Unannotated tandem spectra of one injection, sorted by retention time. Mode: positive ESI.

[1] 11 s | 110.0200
mz,intensity
69.9343,63
72.9374,58
77.9990,149
87.0041,999
90.9477,50
96.0095,82

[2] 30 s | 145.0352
mz,intensity
84.9598,141
97.0077,71
121.9660,154
122.0192,999
126.9554,79

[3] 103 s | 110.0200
mz,intensity
69.9342,55
72.9375,71
77.9991,141
87.0041,999
88.0044,57
96.0094,67

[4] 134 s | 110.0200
mz,intensity
77.9989,191
81.0700,55
87.0041,999
96.0099,84

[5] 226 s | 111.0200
mz,intensity
55.0547,45
55.9348,45
56.9653,55
69.9342,251
70.9421,539
70.9582,524
77.9990,145
87.0041,999
88.0043,819
88.9522,274
88.9684,185
89.0021,130
96.0094,90
97.0096,411
98.0073,98

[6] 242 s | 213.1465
mz,intensity
88.0757,195
99.9462,46
131.9290,106
149.9405,271
201.1434,56
213.1454,999

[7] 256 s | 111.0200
mz,intensity
69.9343,181
70.9421,394
70.9582,397
72.9374,49
77.9989,91
87.0041,701
88.0043,999
88.9524,140
88.9685,169
89.0020,195
96.0092,58
97.0095,546
98.0072,95

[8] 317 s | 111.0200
mz,intensity
55.9349,41
69.9343,113
70.9421,274
70.9582,266
72.9373,48
77.9990,109
87.0041,908
88.0043,999
88.9524,92
88.9686,95
89.0019,161
96.0093,78
97.0096,482
98.0071,87

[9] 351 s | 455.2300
mz,intensity
169.1584,40
317.1790,330
335.1891,999
336.1927,85
353.2010,220

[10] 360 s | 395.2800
mz,intensity
113.6903,11
144.4158,10
228.4174,13
303.5546,11
360.4993,12
395.2766,999

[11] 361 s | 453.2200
mz,intensity
50.0037,51
91.9125,70
172.1004,69
229.0761,83
313.2739,74
333.1730,546
351.1844,999
369.1967,122

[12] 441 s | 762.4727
mz,intensity
184.0735,149
333.1532,60
334.1589,258
335.1667,999
336.1705,91
337.2738,102

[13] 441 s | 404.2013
mz,intensity
331.1723,999
332.1753,180
363.1635,176

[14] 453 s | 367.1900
mz,intensity
116.9720,454
116.9843,191
131.0002,252
143.0002,157
145.0159,179
158.9954,310
170.9949,174
173.0107,556
174.9902,559
177.0058,382
181.0520,176
185.0108,193
189.0058,564
191.0216,162
199.0264,151
303.1459,999
321.1572,740
339.1695,187

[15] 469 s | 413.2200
mz,intensity
131.0002,426
145.0157,197
157.0161,305
166.9853,353
171.0311,183
181.0523,328
185.0103,199
189.0057,331
195.0679,246
203.0213,195
205.0007,250
217.0372,180
223.0994,175
231.0161,504
245.0317,999
259.0474,822
273.0633,300
413.2203,750

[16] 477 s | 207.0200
mz,intensity
115.9641,999
116.9718,44
133.9746,302
165.9910,75
184.0015,115

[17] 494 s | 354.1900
mz,intensity
93.0367,263
95.0160,327
116.9720,392
116.9846,292
117.0730,272
131.0002,346
142.9999,257
145.0155,241
157.0161,240
158.9954,303
170.9952,265
173.0108,521
174.9901,999
177.0057,438
189.0056,798
203.0211,233
331.1779,379
349.1894,237

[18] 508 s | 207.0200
mz,intensity
115.9641,999
116.9724,43
133.9746,294
165.9910,56
184.0015,118

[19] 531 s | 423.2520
mz,intensity
116.9717,279
116.9847,196
131.0003,234
145.0156,232
158.9951,300
173.0111,540
174.9900,741
177.0058,469
185.0108,234
187.0265,215
189.0052,708
191.0211,185
195.0673,172
199.0261,104
203.0210,350
341.1988,404
359.2087,999
377.2180,396

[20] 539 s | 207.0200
mz,intensity
115.9641,999
116.9725,50
133.9746,300
165.9909,69
184.0015,127

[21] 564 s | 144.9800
mz,intensity
62.9295,194
103.9556,116
121.9661,999

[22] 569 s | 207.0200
mz,intensity
115.9641,999
116.9724,55
133.9746,300
165.9908,60
184.0013,120

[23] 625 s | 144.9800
mz,intensity
62.9295,193
103.9556,142
121.9662,999

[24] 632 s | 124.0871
mz,intensity
83.0606,36
124.0870,999

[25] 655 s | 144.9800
mz,intensity
62.9295,192
103.9556,104
121.9662,999

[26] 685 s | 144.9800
mz,intensity
62.9295,186
103.9557,101
121.9663,999

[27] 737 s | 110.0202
mz,intensity
69.9343,102
72.9374,76
77.9990,165
87.0042,999
88.0043,52
90.9478,41
96.0094,69

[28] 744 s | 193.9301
mz,intensity
58.0656,313
85.0570,47
111.9676,89
135.0440,974
141.9706,86
161.0982,52
170.9145,450
170.9728,71
178.9009,54
188.9245,999
193.9301,814

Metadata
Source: Mus musculus
MS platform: Q Exactive
Study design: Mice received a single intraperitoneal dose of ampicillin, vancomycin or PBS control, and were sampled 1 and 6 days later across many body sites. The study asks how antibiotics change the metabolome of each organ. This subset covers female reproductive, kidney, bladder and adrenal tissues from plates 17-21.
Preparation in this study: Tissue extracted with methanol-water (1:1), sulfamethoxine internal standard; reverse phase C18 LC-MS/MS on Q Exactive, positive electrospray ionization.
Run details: extract: methanol-water (1:1); sex: female; material: adrenal gland; method: C18 reverse phase, positive ESI, Q Exactive
Study: ABX 3D Mouse Plates 17-21
